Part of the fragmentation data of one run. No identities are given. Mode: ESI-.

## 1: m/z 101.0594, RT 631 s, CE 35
57.033[100]
59.012[80]
60.076[90]
92.059[78]

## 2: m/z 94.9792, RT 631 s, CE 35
76.969[100]
94.979[45]

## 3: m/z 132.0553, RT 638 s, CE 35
65.013[16]
71.012[18]
72.991[9]
82.039[5]
88.010[5]
91.029[20]
92.024[8]
106.039[21]
107.024[8]
115.002[46]
115.919[100]
116.920[7]

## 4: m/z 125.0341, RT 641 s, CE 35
68.942[23]
100.015[23]
125.034[100]

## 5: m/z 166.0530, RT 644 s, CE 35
68.994[1]
78.958[1]
79.956[36]
80.964[3]
166.053[100]

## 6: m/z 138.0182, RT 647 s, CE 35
51.920[3]
73.028[13]
78.958[100]
82.039[4]
122.905[3]

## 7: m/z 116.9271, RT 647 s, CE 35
60.992[1]
73.028[1]
99.924[22]
100.924[1]
116.927[100]

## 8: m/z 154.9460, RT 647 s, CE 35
71.012[1]
76.969[1]
111.007[1]
136.935[1]
154.946[100]

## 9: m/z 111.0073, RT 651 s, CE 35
55.048[6]
68.994[100]
72.914[6]
79.950[6]
85.028[13]
94.979[20]

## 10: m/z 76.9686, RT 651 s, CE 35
59.966[1]
76.969[100]

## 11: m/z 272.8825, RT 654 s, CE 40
116.927[100]
236.860[2]
254.871[2]

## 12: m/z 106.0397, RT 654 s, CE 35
52.951[1]
64.018[10]
65.013[22]
65.997[1]
79.029[1]
84.952[1]
106.040[100]

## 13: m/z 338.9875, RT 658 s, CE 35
78.958[33]
96.968[100]
138.979[6]
150.979[3]
158.924[7]
176.934[7]
241.011[8]

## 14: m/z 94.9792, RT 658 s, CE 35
76.969[100]
94.979[42]

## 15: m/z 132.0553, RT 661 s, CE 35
54.909[3]
65.013[11]
67.029[3]
68.994[3]
71.012[17]
80.964[3]
81.045[3]
89.022[3]
91.029[13]
92.024[4]
92.032[5]
99.924[4]
106.040[11]
107.024[5]
107.035[3]
115.002[37]
115.919[100]
116.919[7]

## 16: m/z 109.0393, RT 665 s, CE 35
59.024[31]
65.997[33]
67.017[100]
68.013[60]

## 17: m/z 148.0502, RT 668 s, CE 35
53.048[41]
61.892[53]
106.039[100]
107.023[61]
109.039[58]
121.028[83]
125.031[71]

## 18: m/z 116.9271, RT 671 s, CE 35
73.028[2]
99.924[23]
100.924[1]
116.927[100]

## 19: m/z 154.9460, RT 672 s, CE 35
76.969[1]
136.935[1]
154.946[100]

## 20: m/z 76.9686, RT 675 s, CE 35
59.966[1]
76.969[100]

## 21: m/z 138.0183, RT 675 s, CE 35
56.994[6]
60.992[3]
73.028[11]
78.958[100]
82.039[3]

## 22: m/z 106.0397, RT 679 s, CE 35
64.018[9]
65.013[19]
99.032[1]
106.040[100]

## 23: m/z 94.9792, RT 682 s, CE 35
76.969[100]
94.979[45]

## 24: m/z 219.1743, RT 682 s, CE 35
203.141[1]
219.174[100]

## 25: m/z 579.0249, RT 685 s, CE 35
78.958[100]
96.968[27]
111.018[76]
158.924[92]
176.935[8]
254.990[21]
272.956[26]
290.968[5]
305.016[15]
323.027[21]
381.876[6]
384.983[23]
402.993[30]

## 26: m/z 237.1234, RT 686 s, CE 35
78.958[2]
94.979[2]
158.893[2]
193.134[17]
200.898[2]
218.909[4]
237.123[100]

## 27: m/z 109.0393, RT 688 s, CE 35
54.749[39]
68.013[100]
83.013[49]

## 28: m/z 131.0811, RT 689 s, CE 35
65.013[3]
67.029[7]
81.044[3]
85.064[2]
87.044[8]
88.039[2]
89.013[6]
91.029[15]
105.044[3]
131.081[100]

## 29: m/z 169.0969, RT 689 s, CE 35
50.986[3]
71.012[7]
78.958[20]
87.869[3]
125.096[11]
139.113[3]
169.097[100]

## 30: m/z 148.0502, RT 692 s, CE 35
67.029[59]
74.990[34]
79.956[52]
81.044[46]
103.962[34]
106.040[100]
108.055[43]
121.028[67]

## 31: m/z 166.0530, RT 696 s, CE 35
68.994[1]
79.956[39]
80.964[3]
166.053[100]

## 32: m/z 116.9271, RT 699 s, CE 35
73.028[1]
99.924[23]
100.924[1]
116.927[100]

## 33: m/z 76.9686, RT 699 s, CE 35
59.966[1]
76.969[100]

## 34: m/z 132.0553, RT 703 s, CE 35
65.013[10]
71.012[11]
80.964[4]
89.023[4]
91.028[7]
92.024[3]
92.032[6]
106.040[10]
107.023[4]
115.002[23]
115.919[100]
116.919[4]

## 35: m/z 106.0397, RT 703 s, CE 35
64.018[11]
65.013[19]
79.029[1]
106.040[100]

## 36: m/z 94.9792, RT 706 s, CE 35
76.969[100]
94.979[44]

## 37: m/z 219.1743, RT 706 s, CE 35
218.911[1]
219.114[1]
219.174[100]
219.197[2]

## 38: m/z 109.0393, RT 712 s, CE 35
59.581[42]
66.849[38]
67.017[44]
68.013[100]
82.150[39]
83.012[51]
91.404[36]
104.276[38]
104.298[39]

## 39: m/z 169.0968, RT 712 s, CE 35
71.012[6]
78.004[5]
82.028[4]
125.096[13]
154.943[3]
169.097[100]

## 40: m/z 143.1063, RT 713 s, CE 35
57.003[2]
59.012[3]
70.027[2]
71.049[2]
75.086[3]
99.044[4]
99.924[10]
116.024[3]
116.046[3]
119.963[3]
119.973[2]
125.059[4]
133.870[3]
143.106[100]

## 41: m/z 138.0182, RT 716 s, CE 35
56.994[5]
67.023[4]
73.028[15]
78.958[100]
102.949[6]
122.905[6]

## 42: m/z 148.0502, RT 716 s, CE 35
50.859[32]
52.341[37]
68.336[39]
91.283[42]
106.040[100]
109.555[43]

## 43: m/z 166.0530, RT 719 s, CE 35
68.994[1]
79.956[40]
80.964[3]
166.053[100]

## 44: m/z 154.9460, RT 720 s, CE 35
76.969[1]
136.935[1]
154.946[100]

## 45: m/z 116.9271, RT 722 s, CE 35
73.028[2]
99.924[24]
100.924[1]
116.927[100]

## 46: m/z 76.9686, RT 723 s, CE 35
59.966[1]
76.969[100]

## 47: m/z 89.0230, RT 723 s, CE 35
56.644[4]
89.023[100]

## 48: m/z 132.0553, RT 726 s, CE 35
65.013[17]
68.994[4]
71.012[12]
80.964[6]
91.029[15]
92.024[4]
106.040[12]
107.024[7]
107.035[4]
112.065[3]
115.002[25]
115.919[100]
116.920[6]

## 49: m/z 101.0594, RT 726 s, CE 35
56.994[7]
60.992[5]
101.059[100]

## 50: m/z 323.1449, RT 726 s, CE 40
55.056[4]
59.012[45]
65.988[4]
71.012[63]
72.992[12]
83.012[4]
85.028[11]
89.023[100]
101.023[63]
113.023[24]
119.033[23]
143.081[83]
256.900[9]
296.908[11]
323.145[11]

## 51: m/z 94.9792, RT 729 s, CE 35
76.969[100]
94.979[45]

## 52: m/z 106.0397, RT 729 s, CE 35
64.018[10]
65.013[18]
65.997[1]
66.949[1]
75.896[1]
79.028[1]
106.040[100]

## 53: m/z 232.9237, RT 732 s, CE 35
214.912[100]
232.923[59]

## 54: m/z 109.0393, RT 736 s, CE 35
67.017[40]
68.013[100]
83.012[57]
83.978[36]

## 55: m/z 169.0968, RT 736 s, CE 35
59.045[3]
71.012[7]
125.096[7]
169.097[100]

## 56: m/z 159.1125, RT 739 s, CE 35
65.013[2]
78.958[11]
97.065[1]
106.040[4]
115.075[2]
118.040[3]
118.941[2]
132.055[3]
159.113[100]

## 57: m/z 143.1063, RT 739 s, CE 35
59.012[2]
59.924[2]
74.920[2]
99.044[5]
99.924[7]
101.070[2]
125.060[2]
138.107[2]
143.106[100]

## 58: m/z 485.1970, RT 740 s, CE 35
71.012[16]
82.879[10]
85.028[9]
89.023[35]
101.023[36]
113.023[17]
119.034[17]
123.909[11]
131.034[18]
143.081[27]
161.044[12]
182.929[12]
221.066[100]
323.147[14]
427.873[10]
485.197[33]

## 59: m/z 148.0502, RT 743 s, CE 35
67.594[45]
79.956[54]
86.297[48]
87.452[49]
94.991[43]
106.039[100]

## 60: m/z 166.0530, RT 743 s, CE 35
68.994[2]
79.956[38]
80.964[3]
166.053[100]

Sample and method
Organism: Mus musculus
Mass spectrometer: Thermo Q Exactive Orbitrap
Genotype: Akita (diabetic dam)
Method: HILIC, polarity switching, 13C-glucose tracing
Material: placenta
Sample: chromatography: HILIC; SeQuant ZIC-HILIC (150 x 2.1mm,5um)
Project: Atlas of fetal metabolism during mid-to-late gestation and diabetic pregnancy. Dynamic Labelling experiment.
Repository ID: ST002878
